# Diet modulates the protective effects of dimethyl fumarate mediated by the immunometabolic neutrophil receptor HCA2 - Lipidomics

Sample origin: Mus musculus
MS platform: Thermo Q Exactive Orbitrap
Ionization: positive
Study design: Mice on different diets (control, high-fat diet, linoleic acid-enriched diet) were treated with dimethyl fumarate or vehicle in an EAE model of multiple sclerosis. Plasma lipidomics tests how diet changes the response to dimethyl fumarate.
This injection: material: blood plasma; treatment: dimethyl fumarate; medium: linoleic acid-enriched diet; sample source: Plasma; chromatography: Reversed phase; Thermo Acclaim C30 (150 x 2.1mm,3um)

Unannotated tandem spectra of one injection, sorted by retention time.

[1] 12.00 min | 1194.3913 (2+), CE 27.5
MAJOR (20-100%) at m/z 625.5281, 651.5320, 652.5388, 683.5029, 709.5193, 768.5952, 775.5308, 776.5268, 834.6037, 835.6096, 1324.6913.
MODERATE (5-20%) at m/z 184.8562, 217.0015, 290.8186, 537.5227, 617.9760, 718.5101, 722.2966, 880.8666.

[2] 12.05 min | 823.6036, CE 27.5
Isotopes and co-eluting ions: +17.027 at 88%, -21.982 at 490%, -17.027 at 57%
MAJOR (20-100%) at m/z 146.9823, 184.0739.
MODERATE (5-20%) at m/z 86.0967, 91.9501, 185.0772, 640.5376.
MINOR (0-5%) at m/z 515.1168, 618.5562, 764.5221.

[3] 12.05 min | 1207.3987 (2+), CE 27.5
MAJOR (20-100%) at m/z 651.5345, 709.5212, 768.5850, 775.5264, 834.6035.
MODERATE (5-20%) at m/z 312.6249, 563.5426, 585.5281, 629.5539, 652.5395, 688.5685, 710.5179, 769.5855, 776.5369, 835.6044, 1269.9893, 1743.6813, 1854.2731.
MINOR (0-5%) at m/z 199.8914, 218.8879, 219.1312.

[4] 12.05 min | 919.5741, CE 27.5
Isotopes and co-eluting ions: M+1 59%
MAJOR (20-100%) at m/z 86.0967, 91.9541, 146.9821, 651.5358, 775.5219, 834.5901.
MODERATE (5-20%) at m/z 66.9455, 91.9481, 92.0603, 115.0104, 144.0380, 284.7614, 545.6768, 580.8594, 629.5496.

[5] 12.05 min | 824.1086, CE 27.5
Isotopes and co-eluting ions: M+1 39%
MAJOR (20-100%) at m/z 184.0740.
MINOR (0-5%) at m/z 86.0966.

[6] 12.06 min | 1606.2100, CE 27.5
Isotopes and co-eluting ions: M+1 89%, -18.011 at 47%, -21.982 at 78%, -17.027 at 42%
MAJOR (20-100%) at m/z 146.9819, 184.0738, 651.5351, 775.5312, 1335.2152.
MODERATE (5-20%) at m/z 140.8547, 241.1026, 280.4476, 458.9705, 709.5265.

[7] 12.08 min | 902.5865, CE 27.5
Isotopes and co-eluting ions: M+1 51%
MAJOR (20-100%) at m/z 86.0967, 146.9822, 651.5345, 775.5269, 834.5995.
MODERATE (5-20%) at m/z 91.9511, 629.5526.
MINOR (0-5%) at m/z 341.3069, 491.2549.

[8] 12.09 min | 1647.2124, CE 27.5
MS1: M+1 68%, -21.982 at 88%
MAJOR (20-100%) at m/z 146.9822, 651.5339, 652.5371, 775.5270, 776.5306, 834.6027, 835.6039.
MODERATE (5-20%) at m/z 184.0735, 198.0894, 341.3062, 491.2582, 629.5519, 630.5547.
MINOR (0-5%) at m/z 241.0558, 321.3492, 528.3478, 547.2557, 630.4610, 653.5506, 1033.7257, 1364.5660, 1483.4065.

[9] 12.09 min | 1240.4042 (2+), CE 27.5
MAJOR (20-100%) at m/z 651.5352, 652.5401, 775.5272, 834.6011, 835.6021.
MODERATE (5-20%) at m/z 629.5505, 776.5297.
MINOR (0-5%) at m/z 174.9678, 179.3421, 258.4841, 394.1701, 653.5439, 825.6549, 2142.7581.

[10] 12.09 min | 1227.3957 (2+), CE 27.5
MAJOR (20-100%) at m/z 625.5195, 626.5261, 651.5322, 652.5409, 749.5159, 775.5298, 808.5876, 834.5956.
MODERATE (5-20%) at m/z 185.2672, 188.6989, 243.8456, 310.9339, 372.6931, 732.3354, 835.6215, 871.6720, 1712.6268, 2379.1428.

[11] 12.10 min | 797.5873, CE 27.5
MAJOR (20-100%) at m/z 184.0739.
MODERATE (5-20%) at m/z 86.0967, 146.9822, 185.0774.
MINOR (0-5%) at m/z 91.9510, 614.5200.

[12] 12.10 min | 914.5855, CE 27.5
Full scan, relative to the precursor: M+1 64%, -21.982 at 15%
MAJOR (20-100%) at m/z 86.0967, 91.9500, 146.9821, 283.0197, 663.5347, 787.5212, 846.5910.
MODERATE (5-20%) at m/z 120.0949, 166.0438, 184.0742, 307.9532, 395.1515, 641.5540.

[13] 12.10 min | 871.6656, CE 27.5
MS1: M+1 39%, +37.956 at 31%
MAJOR (20-100%) at m/z 91.9481, 91.9541, 184.0741.
MODERATE (5-20%) at m/z 99.9396, 164.8490, 186.0643, 278.3165, 811.4497.

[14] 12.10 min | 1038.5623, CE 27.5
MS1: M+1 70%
MAJOR (20-100%) at m/z 86.0966, 91.9527, 146.9821, 651.5357, 775.5221, 834.5974.
MODERATE (5-20%) at m/z 184.0739, 186.9530, 656.3499, 685.3293, 756.5864, 774.7458, 835.3711.

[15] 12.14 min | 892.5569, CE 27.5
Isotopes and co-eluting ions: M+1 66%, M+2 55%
MAJOR (20-100%) at m/z 86.0969, 91.9487, 91.9549, 146.9823, 629.5478, 651.5359, 775.5205, 834.5916.
MODERATE (5-20%) at m/z 147.1642, 216.0162, 341.3075, 613.0536, 626.5338.

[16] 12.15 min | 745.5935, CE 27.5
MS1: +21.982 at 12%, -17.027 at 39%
MAJOR (20-100%) at m/z 184.0740.
MODERATE (5-20%) at m/z 91.9511, 185.0771.
MINOR (0-5%) at m/z 86.0968, 107.8735, 304.9857, 305.1950, 310.1010, 579.3719.

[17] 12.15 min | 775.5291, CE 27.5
MAJOR (20-100%) at m/z 184.0739.
MODERATE (5-20%) at m/z 185.0775.
MINOR (0-5%) at m/z 86.0966, 146.9822.

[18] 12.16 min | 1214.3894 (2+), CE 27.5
MAJOR (20-100%) at m/z 168.6045, 171.5546, 212.9506, 226.4308, 317.2906, 501.3884, 651.5382, 684.5120, 730.0816, 763.1632, 775.5303, 841.0543, 865.0941.

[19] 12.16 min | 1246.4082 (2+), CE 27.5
MAJOR (20-100%) at m/z 180.1949, 200.5350, 228.2920, 283.8665, 308.4149, 449.6594, 481.4658, 495.4248, 651.5302, 710.7715, 885.5703.

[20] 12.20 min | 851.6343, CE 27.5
MAJOR (20-100%) at m/z 162.9563, 184.0740.
MODERATE (5-20%) at m/z 86.0967, 91.9510, 146.9824, 185.0770, 600.5048.
MINOR (0-5%) at m/z 65.0161, 122.8367, 174.8958, 358.0198, 445.1508, 469.9358, 488.6766, 776.2016.

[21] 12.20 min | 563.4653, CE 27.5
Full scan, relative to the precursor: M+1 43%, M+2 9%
MAJOR (20-100%) at m/z 563.4677.
MODERATE (5-20%) at m/z 71.0857, 91.9485, 91.9548, 320.8511, 339.3486, 551.9812.
MINOR (0-5%) at m/z 57.0050, 75.9984, 77.0043, 223.8322, 295.1458.

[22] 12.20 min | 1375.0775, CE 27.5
MAJOR (20-100%) at m/z 120.0188, 146.9823, 170.0878, 314.7572, 362.2263, 415.1828, 417.7391, 625.5165, 651.5294, 775.5201, 779.9972, 911.6116, 920.5775.

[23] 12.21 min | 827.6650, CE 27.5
MAJOR (20-100%) at m/z 184.0740.
MODERATE (5-20%) at m/z 185.0776.
MINOR (0-5%) at m/z 86.0969, 91.9511, 186.0794.

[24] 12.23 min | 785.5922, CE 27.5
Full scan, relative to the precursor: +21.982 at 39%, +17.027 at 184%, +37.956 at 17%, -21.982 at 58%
MAJOR (20-100%) at m/z 184.0740.
MODERATE (5-20%) at m/z 185.0777.
MINOR (0-5%) at m/z 86.0967, 91.9527, 146.9824.

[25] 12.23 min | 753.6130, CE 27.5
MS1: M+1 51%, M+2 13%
MAJOR (20-100%) at m/z 184.0739.
MODERATE (5-20%) at m/z 91.9491.
MINOR (0-5%) at m/z 55.0479, 86.0969, 109.9468, 195.0408, 714.0894.

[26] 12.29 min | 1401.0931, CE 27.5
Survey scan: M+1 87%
MAJOR (20-100%) at m/z 146.9822, 651.5298, 775.5209.
MODERATE (5-20%) at m/z 265.2524, 462.5570, 629.5504.

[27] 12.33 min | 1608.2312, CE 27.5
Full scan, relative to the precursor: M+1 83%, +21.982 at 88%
MAJOR (20-100%) at m/z 184.0740.
MODERATE (5-20%) at m/z 146.9817, 651.5333.
MINOR (0-5%) at m/z 124.9999, 652.5317, 775.5228, 796.6164, 834.6011, 948.5173, 1442.2762.

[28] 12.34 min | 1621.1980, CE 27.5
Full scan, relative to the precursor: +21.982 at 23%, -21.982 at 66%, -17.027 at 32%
MAJOR (20-100%) at m/z 146.9818, 184.0737, 625.5208, 626.5312, 629.5494, 651.5350, 652.5378, 775.5365, 834.5978.
MODERATE (5-20%) at m/z 117.2961, 133.1682, 168.9301, 170.1676, 213.1026, 218.4816, 325.7150, 331.6671, 669.4399, 750.5245, 917.5598, 1002.8276.

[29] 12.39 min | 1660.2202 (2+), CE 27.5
MAJOR (20-100%) at m/z 651.5358, 652.5414, 677.5515, 775.5266, 776.5317, 801.5493, 834.5970, 835.6034, 860.6160.
MODERATE (5-20%) at m/z 268.0691, 284.8102, 387.4849, 398.2432, 483.1498, 552.7214, 678.5530, 861.6210, 1065.4097, 1082.3408.
MINOR (0-5%) at m/z 282.8463.

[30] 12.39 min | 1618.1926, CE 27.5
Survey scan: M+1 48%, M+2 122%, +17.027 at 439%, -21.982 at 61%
MAJOR (20-100%) at m/z 184.0736, 651.5369.
MODERATE (5-20%) at m/z 124.9996, 146.9820, 185.0766, 264.5577, 275.7652, 282.4406, 328.8836, 392.0660, 652.5441, 653.5452, 775.5232, 776.5452, 834.5961, 1526.4036.
MINOR (0-5%) at m/z 126.0759.

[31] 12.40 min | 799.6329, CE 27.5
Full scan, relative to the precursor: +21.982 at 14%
MAJOR (20-100%) at m/z 184.0739, 185.0775.
MODERATE (5-20%) at m/z 86.0966, 186.0782.
MINOR (0-5%) at m/z 91.9493.

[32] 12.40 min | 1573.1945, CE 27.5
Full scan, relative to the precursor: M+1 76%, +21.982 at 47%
MAJOR (20-100%) at m/z 184.0738.
MODERATE (5-20%) at m/z 124.9996, 185.0777, 787.7648.
MINOR (0-5%) at m/z 110.1695, 112.6865, 191.1701, 299.2244, 305.5719, 330.9131, 337.1790, 825.8533.

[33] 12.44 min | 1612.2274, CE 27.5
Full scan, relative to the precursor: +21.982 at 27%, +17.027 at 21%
MAJOR (20-100%) at m/z 184.0739.
MINOR (0-5%) at m/z 125.0004, 800.6190, 812.6164.

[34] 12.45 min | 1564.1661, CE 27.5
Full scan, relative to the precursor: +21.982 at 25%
MAJOR (20-100%) at m/z 184.0738.
MINOR (0-5%) at m/z 124.9999, 812.6221.

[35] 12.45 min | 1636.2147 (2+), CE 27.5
MAJOR (20-100%) at m/z 506.3601, 528.3463, 651.5349, 652.5388, 775.5266, 776.5302, 812.6171, 834.6000, 835.5989, 1230.4153, 1636.2203.
MODERATE (5-20%) at m/z 341.3069, 529.3532, 629.5533, 630.5580, 639.5378, 640.5392, 653.5357, 763.5241, 764.5315, 797.1776, 813.6185, 822.6048, 823.5999, 824.6098, 836.6024, 1087.7820, 1229.9069.

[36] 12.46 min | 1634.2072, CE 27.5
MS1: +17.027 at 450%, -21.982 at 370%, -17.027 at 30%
MAJOR (20-100%) at m/z 146.9825, 184.0736, 639.5343, 651.5325, 775.5319, 834.5997.
MODERATE (5-20%) at m/z 198.0906, 242.7839, 268.4878, 629.5522, 652.5452, 763.5319, 822.6008, 1002.2351, 1135.4847.
MINOR (0-5%) at m/z 176.3881, 183.3520, 189.5470, 213.0179.

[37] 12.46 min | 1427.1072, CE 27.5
MAJOR (20-100%) at m/z 146.9822, 651.5364, 652.5355, 775.5339, 776.5312, 834.5991, 835.6050.
MODERATE (5-20%) at m/z 141.9634, 152.1639, 241.7856, 252.2027, 337.1311, 341.3078.

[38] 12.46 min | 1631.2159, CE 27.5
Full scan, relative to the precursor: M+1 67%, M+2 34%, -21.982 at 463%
MAJOR (20-100%) at m/z 146.9822, 184.0738, 635.5464, 651.5357, 652.5401, 759.5309, 775.5247, 776.5397, 778.1551, 834.6043, 1241.3221, 1311.8674, 1536.0653.
MODERATE (5-20%) at m/z 152.1457, 155.4109, 192.5577, 198.8241, 349.5779, 349.6215.

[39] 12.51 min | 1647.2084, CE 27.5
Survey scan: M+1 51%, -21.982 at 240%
MAJOR (20-100%) at m/z 146.9822, 651.5344, 652.5375, 775.5271, 776.5305, 834.6007, 835.6038.
MODERATE (5-20%) at m/z 198.0896, 341.3057, 629.5522, 630.5557.
MINOR (0-5%) at m/z 469.2715, 491.2540.

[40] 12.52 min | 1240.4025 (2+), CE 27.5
MAJOR (20-100%) at m/z 651.5344, 652.5373, 775.5269, 834.6006.
MODERATE (5-20%) at m/z 629.5518, 776.5306, 835.6049.
MINOR (0-5%) at m/z 198.0896, 341.3065, 491.2561, 630.5594.

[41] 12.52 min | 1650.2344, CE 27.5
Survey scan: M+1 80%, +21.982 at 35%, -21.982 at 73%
MAJOR (20-100%) at m/z 184.0739.
MODERATE (5-20%) at m/z 146.9824, 651.5308, 652.5378, 653.5427, 654.5461.
MINOR (0-5%) at m/z 124.9997, 198.0893, 776.5301, 777.5349, 778.5391, 812.6227, 835.6022, 836.6129, 838.6369.

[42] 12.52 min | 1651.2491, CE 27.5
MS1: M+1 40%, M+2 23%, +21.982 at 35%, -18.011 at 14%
MAJOR (20-100%) at m/z 184.0739.
MODERATE (5-20%) at m/z 185.0771.
MINOR (0-5%) at m/z 124.9996, 198.0888, 506.3664, 528.3492, 652.5411, 653.5440.

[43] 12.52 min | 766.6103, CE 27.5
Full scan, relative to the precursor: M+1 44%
MAJOR (20-100%) at m/z 184.0740.
MINOR (0-5%) at m/z 86.0966.

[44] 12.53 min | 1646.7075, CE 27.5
MAJOR (20-100%) at m/z 651.5345, 775.5272, 834.6008.
MODERATE (5-20%) at m/z 146.9822, 341.3061, 629.5518, 652.5381.
MINOR (0-5%) at m/z 198.0895, 491.2541, 776.5334, 835.6055.

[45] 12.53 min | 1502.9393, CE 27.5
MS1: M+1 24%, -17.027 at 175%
MAJOR (20-100%) at m/z 126.0560, 186.0763, 204.0872, 205.0916, 264.2697, 265.2725.
MODERATE (5-20%) at m/z 125.2353, 127.0592, 138.0559, 144.0664, 187.0803, 195.9971, 206.0907, 266.2777, 289.3791, 381.2293, 1475.9786.
MINOR (0-5%) at m/z 128.8094.

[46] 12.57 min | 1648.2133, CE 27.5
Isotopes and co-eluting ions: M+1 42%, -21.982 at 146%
MAJOR (20-100%) at m/z 146.9822, 651.5342, 652.5374, 653.5412, 775.5284, 776.5305, 834.6002, 835.6038.
MODERATE (5-20%) at m/z 184.0739, 198.0893, 341.3068, 629.5549, 630.5577, 777.5355, 836.6081.
MINOR (0-5%) at m/z 342.3107, 491.2591, 631.5613.

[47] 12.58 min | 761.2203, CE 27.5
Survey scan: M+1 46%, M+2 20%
MAJOR (20-100%) at m/z 184.0739.
MODERATE (5-20%) at m/z 91.0576, 167.0560, 185.0775, 239.0957, 299.0626, 300.0631, 301.0602, 359.0292, 360.0294, 361.0277.
MINOR (0-5%) at m/z 73.0470, 86.0966, 91.9500, 149.0452, 168.0562, 225.0428, 240.0974, 241.0925, 302.0605, 356.0710, 357.0670, 362.0266, 417.0374.

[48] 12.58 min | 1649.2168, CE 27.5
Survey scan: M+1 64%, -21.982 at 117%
MAJOR (20-100%) at m/z 146.9822, 184.0737, 651.5350, 652.5367, 653.5405, 775.5259, 776.5269, 777.5341, 835.6030, 836.6069.
MODERATE (5-20%) at m/z 198.0891, 341.3079, 342.3091, 629.5470, 630.5569, 654.5444, 778.5435, 834.5978, 837.6112, 1184.6848.
MINOR (0-5%) at m/z 126.8599, 136.2787, 137.9697, 164.4867, 178.0121, 181.5584, 631.5590, 677.5565.

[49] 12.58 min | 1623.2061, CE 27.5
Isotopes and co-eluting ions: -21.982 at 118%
MAJOR (20-100%) at m/z 146.9822, 184.0741, 627.5306, 651.5347, 652.5374, 775.5293.
MODERATE (5-20%) at m/z 198.0898, 341.3075, 605.5552, 606.5566, 624.5734, 625.5854, 628.5414, 629.5525, 653.5394, 749.5744, 750.5828, 751.5391, 752.5341, 776.5330, 810.6136, 811.6055, 834.5924, 835.6129, 1604.1638.
MINOR (0-5%) at m/z 500.3123, 633.5154, 1475.9406.

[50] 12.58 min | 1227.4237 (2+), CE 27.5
MAJOR (20-100%) at m/z 624.5712, 625.5788, 651.5344, 652.5377, 748.5662, 775.5276, 807.6362, 834.6005.
MODERATE (5-20%) at m/z 629.5544, 749.5756, 776.5286, 808.6399, 835.5984.
MINOR (0-5%) at m/z 234.0671, 244.5058, 341.5150, 475.5345, 491.2547, 890.0620, 1202.5736, 1457.8837.

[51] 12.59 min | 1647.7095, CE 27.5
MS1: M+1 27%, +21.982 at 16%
MAJOR (20-100%) at m/z 146.9822, 651.5343, 652.5374, 775.5267, 776.5304, 834.6006, 835.6039.
MODERATE (5-20%) at m/z 198.0894, 341.3057, 629.5539, 630.5555, 653.5397.
MINOR (0-5%) at m/z 342.3090, 491.2544, 777.5356, 836.6081.
